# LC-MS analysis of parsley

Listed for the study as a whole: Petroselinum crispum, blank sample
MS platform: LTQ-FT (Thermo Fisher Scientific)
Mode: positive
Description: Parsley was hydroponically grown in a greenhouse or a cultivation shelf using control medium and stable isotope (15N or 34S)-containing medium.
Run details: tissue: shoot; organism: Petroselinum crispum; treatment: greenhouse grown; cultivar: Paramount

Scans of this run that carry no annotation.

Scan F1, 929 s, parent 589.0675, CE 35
276.9962 -- 12
306.9758 -- 21
318.9299 -- 3
336.8885 -- 10
367.0429 -- 24
391.0111 -- 10
396.9828 -- 23
409.0313 -- 61
427.0671 -- 100
571.1160 -- 5

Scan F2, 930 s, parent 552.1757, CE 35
283.7766 -- 14
315.2018 -- 21
371.1159 -- 14
390.2313 -- 18
410.2588 -- 12
418.1794 -- 43
453.9920 -- 16
456.8453 -- 14
533.4078 -- 46
535.1097 -- 100

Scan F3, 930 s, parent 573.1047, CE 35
321.1080 -- 9
360.0916 -- 8
380.9745 -- 53
383.2578 -- 7
411.0931 -- 30
435.0928 -- 9
439.0262 -- 16
453.1410 -- 17
537.1567 -- 17
555.0920 -- 100

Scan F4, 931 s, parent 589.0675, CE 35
276.9831 -- 12
306.9850 -- 21
336.8778 -- 8
366.9608 -- 22
390.9935 -- 14
396.9830 -- 24
409.0198 -- 59
427.0222 -- 100
571.0630 -- 7

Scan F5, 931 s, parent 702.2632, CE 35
210.9082 -- 22
373.9709 -- 20
491.2949 -- 15
511.3015 -- 18
519.9231 -- 16
535.0628 -- 50
536.2088 -- 100
540.4234 -- 25
625.4464 -- 13
639.4469 -- 9

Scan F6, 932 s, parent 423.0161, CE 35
170.8824 -- 11
260.2801 -- 5
261.0122 -- 6
317.0894 -- 6
360.9166 -- 9
379.0513 -- 19
386.9853 -- 12
393.0255 -- 7
404.3814 -- 24
405.1340 -- 100

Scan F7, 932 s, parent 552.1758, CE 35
195.1509 -- 54
228.7575 -- 34
313.3746 -- 45
315.9871 -- 34
336.8851 -- 40
359.7524 -- 100
372.0818 -- 50
419.2146 -- 35
455.0479 -- 35
506.0574 -- 51

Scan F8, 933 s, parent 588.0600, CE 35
364.1024 -- 5
365.9805 -- 6
381.9721 -- 24
395.1692 -- 5
395.9831 -- 6
408.0585 -- 11
425.0429 -- 12
425.9210 -- 34
543.4827 -- 6
544.1010 -- 100

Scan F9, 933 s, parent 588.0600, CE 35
277.0361 -- 12
306.8399 -- 20
336.8326 -- 8
367.0166 -- 21
390.9174 -- 12
396.9715 -- 27
409.0059 -- 69
426.9528 -- 100
545.0914 -- 6
570.9497 -- 6

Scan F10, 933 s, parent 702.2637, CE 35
309.8797 -- 11
359.2641 -- 20
389.3076 -- 17
406.9902 -- 15
450.3593 -- 11
465.7454 -- 13
509.9380 -- 68
512.0861 -- 100
535.9712 -- 52
657.7919 -- 20

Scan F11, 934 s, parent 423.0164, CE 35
259.9633 -- 14
317.0366 -- 13
335.0921 -- 10
360.9465 -- 11
362.9437 -- 16
377.1368 -- 8
379.0926 -- 26
387.0153 -- 10
393.0855 -- 6
405.0557 -- 100

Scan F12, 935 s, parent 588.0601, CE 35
305.9838 -- 7
363.9641 -- 5
382.0012 -- 19
395.9043 -- 5
407.3388 -- 7
408.0754 -- 11
425.2031 -- 17
425.9877 -- 41
544.1208 -- 100
570.1579 -- 7

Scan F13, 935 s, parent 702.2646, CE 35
353.9172 -- 23
419.1195 -- 23
512.1868 -- 53
536.0610 -- 100
554.4006 -- 22
563.2037 -- 9
627.0313 -- 13
684.1713 -- 27
685.2302 -- 51

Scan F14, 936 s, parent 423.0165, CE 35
231.0320 -- 9
259.9570 -- 22
317.2539 -- 7
335.0095 -- 19
360.9859 -- 9
363.1692 -- 13
379.2063 -- 15
386.8976 -- 11
404.1320 -- 16
405.0587 -- 100

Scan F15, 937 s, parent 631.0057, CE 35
421.0894 -- 7
439.0323 -- 100
532.9673 -- 4

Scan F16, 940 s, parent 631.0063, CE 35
395.1147 -- 5
421.1069 -- 6
439.0067 -- 100
532.9235 -- 5
534.6606 -- 4

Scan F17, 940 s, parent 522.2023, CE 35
248.7574 -- 10
288.8492 -- 13
306.2700 -- 10
324.7234 -- 70
325.3307 -- 26
342.2606 -- 25
342.9921 -- 51
486.6985 -- 30
504.3309 -- 100
505.0502 -- 41

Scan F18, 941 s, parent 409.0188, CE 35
275.0174 -- 3
318.9946 -- 12
347.0540 -- 7
363.0330 -- 7
373.0937 -- 4
391.0123 -- 100

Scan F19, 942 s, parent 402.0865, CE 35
154.0179 -- 20
205.0137 -- 60
240.0359 -- 25
274.1953 -- 17
356.1013 -- 54
367.0394 -- 47
371.0752 -- 21
383.2755 -- 22
384.1433 -- 100
385.1720 -- 43

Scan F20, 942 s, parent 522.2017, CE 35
234.9514 -- 8
289.2711 -- 9
306.9398 -- 9
324.8900 -- 68
343.2560 -- 11
426.0317 -- 6
486.7215 -- 30
503.7572 -- 28
504.7078 -- 100
505.3917 -- 16

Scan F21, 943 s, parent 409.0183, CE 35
318.9516 -- 13
346.9695 -- 9
363.1038 -- 8
373.0919 -- 4
391.0424 -- 100

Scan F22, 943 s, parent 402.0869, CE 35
126.9616 -- 18
205.2204 -- 100
284.9943 -- 18
296.8036 -- 18
298.6763 -- 25
303.8979 -- 23
342.2000 -- 29
355.9589 -- 40
384.1537 -- 56
385.1863 -- 68

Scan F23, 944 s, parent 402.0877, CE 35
133.9686 -- 17
205.0565 -- 91
240.1384 -- 14
276.1128 -- 18
284.1111 -- 13
296.2184 -- 79
356.1593 -- 20
362.1377 -- 15
383.8742 -- 68
384.6788 -- 100

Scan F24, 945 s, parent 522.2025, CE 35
306.9150 -- 12
324.9844 -- 100
329.3013 -- 13
419.4531 -- 11
423.9175 -- 18
469.0203 -- 10
486.0300 -- 22
486.8123 -- 30
504.5665 -- 70
505.3885 -- 29

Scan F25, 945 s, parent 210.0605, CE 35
104.8840 -- 14
120.9506 -- 5
122.9083 -- 4
138.8893 -- 4
147.0153 -- 3
192.9990 -- 100
194.0896 -- 7

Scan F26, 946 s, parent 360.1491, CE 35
144.8755 -- 7
162.9316 -- 8
198.0699 -- 8
276.8127 -- 11
289.0024 -- 16
306.8553 -- 12
325.0414 -- 100
341.3271 -- 16
342.3125 -- 34
342.9196 -- 89

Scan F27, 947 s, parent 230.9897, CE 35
143.0515 -- 48
147.0857 -- 11
158.8528 -- 43
170.0106 -- 13
184.0265 -- 17
185.0701 -- 22
189.0708 -- 14
211.9942 -- 54
213.0764 -- 100
214.0182 -- 37

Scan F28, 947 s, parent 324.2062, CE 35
212.1392 -- 4
268.1624 -- 100

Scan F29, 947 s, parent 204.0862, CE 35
59.9736 -- 50
113.9785 -- 54
126.0117 -- 75
137.9709 -- 17
144.9527 -- 25
156.0060 -- 18
158.1507 -- 40
168.1028 -- 100
186.0667 -- 99
195.0449 -- 20

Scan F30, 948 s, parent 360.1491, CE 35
180.0207 -- 5
198.1058 -- 5
258.7147 -- 3
276.7393 -- 4
289.0115 -- 17
306.6800 -- 15
324.2330 -- 26
324.8898 -- 100
342.2893 -- 15
342.9902 -- 67

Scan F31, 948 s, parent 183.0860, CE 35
68.9996 -- 4
98.9545 -- 3
111.0227 -- 4
129.0259 -- 11
142.0659 -- 4
146.9476 -- 58
164.9892 -- 100

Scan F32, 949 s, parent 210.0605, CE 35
174.9753 -- 6
192.8866 -- 100

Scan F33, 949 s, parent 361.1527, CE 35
181.0639 -- 15
212.9944 -- 11
271.0619 -- 16
290.1541 -- 27
307.3078 -- 11
317.1471 -- 16
325.2928 -- 25
325.9745 -- 57
343.0110 -- 100
343.8494 -- 67

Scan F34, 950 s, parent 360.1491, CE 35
126.9432 -- 4
163.0399 -- 8
180.0180 -- 5
197.9883 -- 5
258.9403 -- 3
288.9207 -- 14
306.2649 -- 4
306.9351 -- 7
324.6530 -- 100
342.7943 -- 73

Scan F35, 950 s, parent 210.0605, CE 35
174.8788 -- 6
192.8980 -- 100

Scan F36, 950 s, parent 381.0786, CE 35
201.1071 -- 21
219.0074 -- 32
251.0900 -- 19
274.9848 -- 8
291.1413 -- 8
319.0272 -- 12
344.8546 -- 11
362.9986 -- 100

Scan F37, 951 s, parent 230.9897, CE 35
143.0794 -- 18
158.8416 -- 17
168.9731 -- 21
185.1685 -- 26
186.9838 -- 26
189.9920 -- 13
203.1488 -- 12
211.9786 -- 46
212.9984 -- 100
214.1311 -- 46

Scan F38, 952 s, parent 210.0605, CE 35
174.9011 -- 6
192.8791 -- 100

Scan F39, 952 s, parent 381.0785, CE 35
200.9665 -- 38
218.9790 -- 32
233.1819 -- 5
251.0838 -- 22
251.9681 -- 8
274.9771 -- 12
290.9168 -- 9
319.0170 -- 21
345.0189 -- 11
363.0044 -- 100

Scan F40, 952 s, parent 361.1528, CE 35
126.9187 -- 8
167.0597 -- 8
235.0807 -- 10
264.9874 -- 9
289.7914 -- 13
308.0502 -- 15
315.2102 -- 8
317.1593 -- 9
325.8379 -- 100
332.9166 -- 12

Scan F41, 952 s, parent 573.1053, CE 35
321.2510 -- 7
363.1187 -- 8
381.0221 -- 52
393.1411 -- 11
411.0429 -- 31
438.8257 -- 9
511.2213 -- 6
537.2369 -- 21
543.2029 -- 6
555.0821 -- 100

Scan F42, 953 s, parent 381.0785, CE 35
200.9829 -- 34
219.0251 -- 47
233.1627 -- 6
251.1419 -- 40
275.0164 -- 8
291.0999 -- 8
305.2277 -- 5
319.0819 -- 24
345.1042 -- 9
362.8708 -- 100

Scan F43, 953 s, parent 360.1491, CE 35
227.1106 -- 15
255.0126 -- 11
271.0592 -- 19
298.9206 -- 10
308.0206 -- 16
315.2358 -- 12
325.3227 -- 33
326.0558 -- 95
342.8821 -- 96
343.8137 -- 100

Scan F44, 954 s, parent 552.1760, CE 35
253.0452 -- 41
325.2723 -- 56
360.0091 -- 64
372.0417 -- 56
386.4336 -- 36
390.0888 -- 83
442.9589 -- 38
507.5421 -- 40
535.0598 -- 100
542.4755 -- 65

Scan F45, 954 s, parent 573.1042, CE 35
261.0694 -- 8
350.8514 -- 10
380.9750 -- 50
411.1906 -- 30
427.0159 -- 9
439.0100 -- 15
453.0451 -- 10
467.2722 -- 11
474.9908 -- 5
555.2098 -- 100

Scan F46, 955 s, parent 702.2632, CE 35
360.2192 -- 14
536.1920 -- 100
554.5245 -- 41
603.7977 -- 24

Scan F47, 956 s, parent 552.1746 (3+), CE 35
269.2758 -- 45
311.1764 -- 40
371.9129 -- 74
417.8691 -- 57
436.3057 -- 100
437.4667 -- 51
456.1199 -- 37
490.1208 -- 40
507.2221 -- 37
535.2792 -- 83

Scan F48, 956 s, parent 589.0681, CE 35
277.0588 -- 15
306.9285 -- 22
319.0770 -- 4
336.9685 -- 6
366.9072 -- 19
390.9526 -- 11
396.9886 -- 22
409.0234 -- 57
426.9683 -- 100
570.9497 -- 5

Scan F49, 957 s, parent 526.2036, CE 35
272.0220 -- 20
274.0727 -- 19
334.1641 -- 49
351.3774 -- 21
404.4047 -- 12
409.1754 -- 16
421.2893 -- 18
427.9727 -- 100
464.3583 -- 18
509.3841 -- 12

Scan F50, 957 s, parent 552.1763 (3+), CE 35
243.1626 -- 28
284.1728 -- 38
337.3035 -- 20
359.5951 -- 49
372.0645 -- 18
423.0383 -- 45
447.4689 -- 31
489.9916 -- 21
534.3748 -- 85
535.0266 -- 100

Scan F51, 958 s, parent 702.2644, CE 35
494.0005 -- 31
512.1252 -- 100
518.4488 -- 15
523.7287 -- 54
536.1975 -- 90
657.4026 -- 48
699.3039 -- 93

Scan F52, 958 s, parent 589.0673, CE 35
277.0670 -- 13
307.0001 -- 20
319.0714 -- 6
336.7942 -- 7
366.9918 -- 23
391.0331 -- 14
397.0247 -- 27
409.0079 -- 66
427.0189 -- 100
570.9291 -- 8

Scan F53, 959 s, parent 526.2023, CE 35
273.7352 -- 13
333.9728 -- 28
336.8962 -- 19
345.7247 -- 19
365.1921 -- 56
378.0439 -- 11
428.0157 -- 100
473.2017 -- 18
507.6996 -- 38
509.4442 -- 56

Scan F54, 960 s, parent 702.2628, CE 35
434.4187 -- 37
511.2986 -- 100
536.1854 -- 30

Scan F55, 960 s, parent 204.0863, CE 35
59.9621 -- 38
113.9444 -- 41
126.0128 -- 48
138.0490 -- 18
143.9257 -- 31
145.0253 -- 38
156.0773 -- 27
158.0263 -- 28
167.9882 -- 100
185.9671 -- 79

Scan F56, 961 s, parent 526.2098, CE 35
347.0488 -- 20
349.3616 -- 20
350.2784 -- 27
354.7134 -- 17
361.1172 -- 22
363.9571 -- 21
392.6760 -- 18
427.0681 -- 19
428.0011 -- 100
509.1331 -- 73

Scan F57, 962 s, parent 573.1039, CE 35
261.0702 -- 9
320.9013 -- 20
381.0681 -- 54
392.8983 -- 16
411.0656 -- 36
438.9744 -- 14
442.8928 -- 9
452.9987 -- 21
537.3065 -- 32
555.1874 -- 100

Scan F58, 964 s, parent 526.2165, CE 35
185.2029 -- 12
347.3256 -- 23
355.1266 -- 69
365.1955 -- 54
391.4147 -- 21
428.0275 -- 100
428.6641 -- 12
462.2783 -- 14
508.0413 -- 18
509.2503 -- 51

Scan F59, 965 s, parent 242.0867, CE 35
83.9618 -- 23
127.9533 -- 29
144.0107 -- 17
189.0481 -- 10
196.0849 -- 100
197.1015 -- 19
206.9494 -- 10
213.1789 -- 7
223.9006 -- 71
224.8869 -- 31

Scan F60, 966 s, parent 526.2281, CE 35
185.1619 -- 80
392.0826 -- 90
396.9960 -- 58
409.1447 -- 65
427.9033 -- 100
429.7568 -- 92
436.1467 -- 91
490.8254 -- 63
508.2923 -- 71
509.5061 -- 77

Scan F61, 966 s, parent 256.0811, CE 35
123.9408 -- 100
238.0411 -- 4

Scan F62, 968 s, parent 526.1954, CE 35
273.1969 -- 29
300.1754 -- 68
323.1098 -- 37
334.1364 -- 100
365.1740 -- 86
412.2626 -- 73
427.9894 -- 28
469.1653 -- 34
507.8913 -- 32
509.0908 -- 73

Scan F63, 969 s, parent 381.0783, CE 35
200.8536 -- 13
202.0577 -- 12
220.0026 -- 11
253.0638 -- 19
276.0434 -- 18
291.9916 -- 18
320.0517 -- 34
337.9516 -- 20
345.9922 -- 33
363.9912 -- 100

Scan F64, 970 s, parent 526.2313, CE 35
333.7611 -- 63
342.9835 -- 44
350.0076 -- 25
365.1018 -- 65
392.0554 -- 33
397.1970 -- 25
428.0316 -- 100
435.2880 -- 28
494.1577 -- 27
510.8691 -- 22

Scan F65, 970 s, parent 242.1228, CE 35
83.9687 -- 15
128.0731 -- 25
144.0667 -- 11
183.0288 -- 12
188.8705 -- 12
196.0131 -- 69
197.1235 -- 29
213.8662 -- 8
224.0123 -- 100
224.8593 -- 33

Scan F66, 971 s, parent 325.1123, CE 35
212.0529 -- 3
268.1843 -- 100
269.1682 -- 18

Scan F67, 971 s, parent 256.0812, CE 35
123.9131 -- 100
238.0871 -- 3

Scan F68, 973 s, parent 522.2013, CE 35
291.2703 -- 14
301.3377 -- 18
307.1276 -- 24
313.1868 -- 19
324.9411 -- 92
342.8155 -- 100
424.1435 -- 71
486.8231 -- 48
504.5267 -- 76
505.3888 -- 46

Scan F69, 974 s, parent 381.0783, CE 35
201.0744 -- 27
219.0035 -- 36
247.1523 -- 4
251.1752 -- 22
274.9866 -- 7
291.0581 -- 15
319.0190 -- 35
337.0071 -- 9
345.0565 -- 14
362.9688 -- 100

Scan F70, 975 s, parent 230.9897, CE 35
141.9845 -- 18
143.0011 -- 40
158.1386 -- 17
158.9725 -- 24
168.8711 -- 23
183.9065 -- 56
184.9937 -- 52
212.1331 -- 70
213.0861 -- 100
214.1618 -- 29

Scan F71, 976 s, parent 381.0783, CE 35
200.9980 -- 30
219.0223 -- 31
251.0102 -- 21
274.8465 -- 11
290.8920 -- 17
319.0933 -- 34
337.0321 -- 8
345.0240 -- 15
362.4432 -- 8
363.0511 -- 100

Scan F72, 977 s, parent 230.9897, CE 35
142.1069 -- 28
143.1212 -- 14
159.0146 -- 30
167.9667 -- 20
183.9468 -- 23
185.0578 -- 50
203.0310 -- 24
212.0928 -- 59
213.0809 -- 100
214.1441 -- 40

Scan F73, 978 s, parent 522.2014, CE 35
256.2560 -- 34
271.1255 -- 34
313.1765 -- 29
325.0938 -- 100
389.9722 -- 30
455.1467 -- 28
477.8585 -- 37
486.3979 -- 76
503.9852 -- 57
505.0894 -- 44

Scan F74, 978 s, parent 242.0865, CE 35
83.9730 -- 24
128.1029 -- 47
144.0138 -- 28
167.9548 -- 6
182.9804 -- 6
189.0139 -- 6
196.0406 -- 100
197.0813 -- 24
224.0504 -- 69
224.9314 -- 15

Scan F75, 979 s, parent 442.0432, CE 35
271.3147 -- 10
307.9217 -- 15
351.9243 -- 12
367.9046 -- 18
380.0028 -- 10
396.1901 -- 21
398.2789 -- 19
405.7179 -- 33
410.2148 -- 10
424.1234 -- 100

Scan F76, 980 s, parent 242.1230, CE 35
84.0059 -- 13
128.1285 -- 14
144.1010 -- 11
183.0707 -- 15
188.8614 -- 12
196.0191 -- 45
197.0341 -- 26
197.9541 -- 6
223.9169 -- 100
224.9610 -- 34

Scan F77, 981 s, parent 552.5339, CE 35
300.2251 -- 54
370.4221 -- 51
372.2289 -- 62
406.2051 -- 44
423.1030 -- 69
460.8009 -- 47
485.4569 -- 46
516.7565 -- 40
534.1805 -- 42
535.3997 -- 100

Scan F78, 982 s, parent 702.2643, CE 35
404.0063 -- 25
518.2855 -- 48
519.4310 -- 14
567.9689 -- 31
625.2814 -- 12
657.5697 -- 100

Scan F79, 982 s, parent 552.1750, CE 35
221.1029 -- 39
278.9771 -- 38
283.1600 -- 54
416.8668 -- 32
417.8232 -- 65
460.1906 -- 29
490.7205 -- 45
506.1467 -- 100
533.2692 -- 37
535.1448 -- 92

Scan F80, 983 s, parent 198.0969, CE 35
78.9954 -- 24
80.9952 -- 50
82.9605 -- 100
92.9780 -- 40
95.0207 -- 43
97.0173 -- 88
107.0503 -- 61
111.0256 -- 41
121.0183 -- 56
180.0409 -- 91

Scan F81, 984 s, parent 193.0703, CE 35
129.0336 -- 8
138.9717 -- 5
146.8776 -- 100
156.9122 -- 52
164.8114 -- 12
174.8827 -- 41

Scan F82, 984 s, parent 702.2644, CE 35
510.3596 -- 21
535.2007 -- 17
536.2609 -- 48
567.9717 -- 39
684.0110 -- 100

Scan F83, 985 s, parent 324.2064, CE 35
268.1393 -- 100

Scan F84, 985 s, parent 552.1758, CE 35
211.1131 -- 35
226.1808 -- 100
278.9354 -- 58
284.0577 -- 72
314.3924 -- 34
376.2202 -- 88
423.1245 -- 99
432.7858 -- 40
453.9788 -- 62
534.1442 -- 58

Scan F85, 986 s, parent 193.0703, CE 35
128.9622 -- 7
146.9442 -- 100
156.9612 -- 50
164.9920 -- 6
175.0194 -- 35

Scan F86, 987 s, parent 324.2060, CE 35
212.1500 -- 3
268.1043 -- 100

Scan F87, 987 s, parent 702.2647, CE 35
342.1454 -- 44
492.4859 -- 71
509.9155 -- 45
522.0544 -- 59
535.9116 -- 100
567.8547 -- 35
604.0898 -- 28
625.2790 -- 33
684.3704 -- 44
686.0826 -- 73

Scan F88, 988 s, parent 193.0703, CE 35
86.9515 -- 4
117.0358 -- 3
129.0261 -- 8
146.9268 -- 100
156.9456 -- 59
164.9511 -- 11
174.9805 -- 37

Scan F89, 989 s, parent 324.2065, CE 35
268.1882 -- 100

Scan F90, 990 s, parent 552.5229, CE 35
253.1401 -- 23
279.1153 -- 20
360.0658 -- 63
371.8862 -- 53
405.0748 -- 29
417.9500 -- 28
426.3506 -- 25
505.1470 -- 26
534.3345 -- 59
535.3446 -- 100

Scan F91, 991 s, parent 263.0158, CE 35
134.1293 -- 8
146.9478 -- 5
172.9316 -- 4
190.9313 -- 5
216.9595 -- 68
227.0861 -- 6
227.9384 -- 23
234.9298 -- 11
244.9754 -- 100
246.0226 -- 22

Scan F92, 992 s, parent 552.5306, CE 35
325.0701 -- 67
418.8237 -- 48
423.1909 -- 32
454.8701 -- 95
462.0518 -- 39
488.2305 -- 32
497.4722 -- 35
509.0941 -- 42
534.2033 -- 48
534.9093 -- 100

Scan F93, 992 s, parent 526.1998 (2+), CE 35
193.7260 -- 31
273.9849 -- 42
346.0345 -- 31
362.0245 -- 38
364.9536 -- 74
392.1830 -- 31
397.0911 -- 70
428.0013 -- 44
493.9124 -- 48
508.0710 -- 100

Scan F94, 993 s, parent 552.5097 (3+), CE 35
355.0421 -- 31
361.0347 -- 35
370.1737 -- 36
417.0911 -- 31
417.9293 -- 39
423.1981 -- 33
445.0496 -- 33
534.5471 -- 93
535.4703 -- 100
536.4291 -- 46

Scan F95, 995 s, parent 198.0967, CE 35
69.0280 -- 45
80.9830 -- 60
82.9406 -- 100
92.9429 -- 39
95.0724 -- 44
96.9164 -- 78
107.0018 -- 50
110.9451 -- 53
120.9992 -- 46
179.9693 -- 71

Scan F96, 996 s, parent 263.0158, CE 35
133.8762 -- 4
165.1373 -- 4
171.1303 -- 5
204.2579 -- 5
206.2165 -- 6
217.1110 -- 38
219.0212 -- 6
234.9282 -- 11
245.0471 -- 100
246.0477 -- 19

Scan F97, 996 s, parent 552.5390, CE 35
358.1594 -- 21
361.2107 -- 38
371.0641 -- 31
372.2372 -- 34
417.8082 -- 21
434.7343 -- 29
454.0513 -- 37
511.2762 -- 19
533.9713 -- 66
535.0902 -- 100

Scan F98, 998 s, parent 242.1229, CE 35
83.9646 -- 12
128.0421 -- 22
144.0784 -- 11
183.0449 -- 17
189.0392 -- 9
196.1105 -- 53
197.1374 -- 20
206.9646 -- 13
223.9730 -- 100
224.9143 -- 51

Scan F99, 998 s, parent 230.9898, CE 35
142.0150 -- 18
143.0105 -- 19
159.0136 -- 20
168.9445 -- 25
183.9763 -- 20
185.0389 -- 61
203.0984 -- 19
212.0975 -- 44
213.0906 -- 100
214.2078 -- 19

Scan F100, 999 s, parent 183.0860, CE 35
68.9629 -- 3
110.9369 -- 3
128.9443 -- 11
141.9373 -- 4
146.9276 -- 59
165.0317 -- 100
